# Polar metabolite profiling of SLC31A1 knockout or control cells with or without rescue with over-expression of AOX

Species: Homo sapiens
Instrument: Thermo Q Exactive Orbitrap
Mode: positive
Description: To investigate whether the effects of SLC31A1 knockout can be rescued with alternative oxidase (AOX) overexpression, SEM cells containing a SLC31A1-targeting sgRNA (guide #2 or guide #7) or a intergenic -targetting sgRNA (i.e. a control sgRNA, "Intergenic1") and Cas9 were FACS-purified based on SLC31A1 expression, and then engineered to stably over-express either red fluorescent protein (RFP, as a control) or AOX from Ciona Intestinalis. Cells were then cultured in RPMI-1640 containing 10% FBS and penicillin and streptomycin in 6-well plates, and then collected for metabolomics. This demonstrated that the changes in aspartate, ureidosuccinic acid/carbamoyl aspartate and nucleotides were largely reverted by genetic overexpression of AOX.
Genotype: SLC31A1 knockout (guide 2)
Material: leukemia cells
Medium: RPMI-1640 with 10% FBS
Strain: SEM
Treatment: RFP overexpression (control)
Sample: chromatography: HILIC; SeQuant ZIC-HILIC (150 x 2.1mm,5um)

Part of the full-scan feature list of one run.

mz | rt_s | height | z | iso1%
560.106 | 836 | 7.0e4 | - | -
321.044 | 836 | 4.7e4 | - | -
119.090 | 836 | 3.0e4 | - | -
779.511 | 838 | 4.2e4 | - | -
779.786 | 838 | 3.6e4 | - | -
484.092 | 840 | 3.2e4 | - | -
627.117 | 841 | 3.9e4 | - | -
218.186 | 843 | 7.2e4 | - | -
185.118 | 843 | 6.9e4 | - | -
779.420 | 843 | 6.3e4 | - | -
177.126 | 843 | 3.4e4 | - | -
73.065 | 843 | 3.3e4 | - | -
294.227 | 843 | 3.1e4 | - | -
175.056 | 844 | 8.4e4 | - | -
238.115 | 844 | 7.0e4 | - | -
175.107 | 844 | 7.0e4 | - | -
157.108 | 844 | 6.2e4 | - | -
213.075 | 844 | 3.9e4 | - | -
175.101 | 844 | 3.6e4 | - | -
779.328 | 844 | 3.4e4 | - | -
74.023 | 844 | 3.2e4 | - | -
175.111 | 846 | 3.1e5 | - | -
175.125 | 846 | 2.1e5 | - | -
138.105 | 846 | 1.0e5 | - | -
185.134 | 846 | 4.4e4 | - | -
188.103 | 846 | 3.9e4 | - | -
237.081 | 846 | 3.6e4 | - | -
73.064 | 846 | 3.4e4 | - | -
126.128 | 846 | 3.2e4 | - | -
130.097 | 847 | 3.8e5 | 1 | 6
184.130 | 847 | 1.6e5 | - | -
219.083 | 847 | 1.5e5 | - | -
253.096 | 847 | 9.7e4 | - | -
187.131 | 847 | 5.3e4 | - | -
208.060 | 847 | 4.4e4 | - | -
124.041 | 847 | 3.9e4 | - | -
391.051 | 847 | 3.8e4 | - | -
235.056 | 847 | 3.5e4 | - | -
152.071 | 847 | 3.1e4 | - | -
151.087 | 847 | 3.1e4 | - | -
